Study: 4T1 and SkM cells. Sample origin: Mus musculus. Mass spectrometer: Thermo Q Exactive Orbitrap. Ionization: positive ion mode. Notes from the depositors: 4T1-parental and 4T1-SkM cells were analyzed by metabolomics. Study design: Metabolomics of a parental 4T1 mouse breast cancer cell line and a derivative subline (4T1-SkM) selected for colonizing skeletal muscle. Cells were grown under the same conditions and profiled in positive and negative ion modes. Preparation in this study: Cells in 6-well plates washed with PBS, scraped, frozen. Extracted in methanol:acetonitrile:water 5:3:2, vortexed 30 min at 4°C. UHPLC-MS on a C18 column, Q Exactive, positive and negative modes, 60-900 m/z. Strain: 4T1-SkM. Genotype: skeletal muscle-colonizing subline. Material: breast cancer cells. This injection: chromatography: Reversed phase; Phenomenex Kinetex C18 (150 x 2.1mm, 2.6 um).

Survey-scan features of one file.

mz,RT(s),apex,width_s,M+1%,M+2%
327.271,144,1.8e4,16,-,-
590.426,144,1.2e4,3,-,-
546.400,144,9.7e3,2,46,-
502.373,144,7.4e3,3,-,-
507.329,144,6.5e3,3,-,-
551.355,144,5.9e3,2,-,-
419.315,144,3.7e3,15,-,-
227.175,144,3.4e3,11,-,-
611.355,144,3.3e3,3,-,-
111.522,144,2.8e3,14,-,-
364.357,144,2.7e3,5,-,-
230.248,144,1.9e3,24,-,-
307.167,144,1.8e3,6,-,-
531.407,144,1.8e3,4,-,-
377.326,144,1.6e3,4,-,-
289.162,144,1.6e3,5,-,-
337.143,145,2.5e4,3,-,-
463.303,145,5.0e3,4,-,-
419.276,145,4.8e3,2,-,-
458.347,145,3.7e3,2,-,-
223.064,145,2.6e3,4,-,-
254.248,145,4.1e3,6,-,-
267.268,145,2.8e3,36,-,-
110.522,145,2.4e3,13,-,-
307.212,145,2.4e3,8,-,-
312.326,145,2.1e3,12,-,-
247.166,145,2.0e3,6,-,-
502.292,145,1.7e3,4,-,-
214.216,146,5.3e4,2,-,-
179.093,146,1.3e4,3,-,-
125.084,146,8.4e3,4,-,-
206.190,146,3.0e3,4,-,-
136.076,146,2.3e3,56,-,-
138.066,146,2.3e3,4,-,-
141.139,146,1.8e3,5,-,-
459.302,146,1.8e3,3,-,-
151.087,146,1.7e3,7,-,-
331.209,146,1.7e3,7,-,-
300.992,146,1.5e4,2,-,-
369.282,146,4.1e3,5,-,-
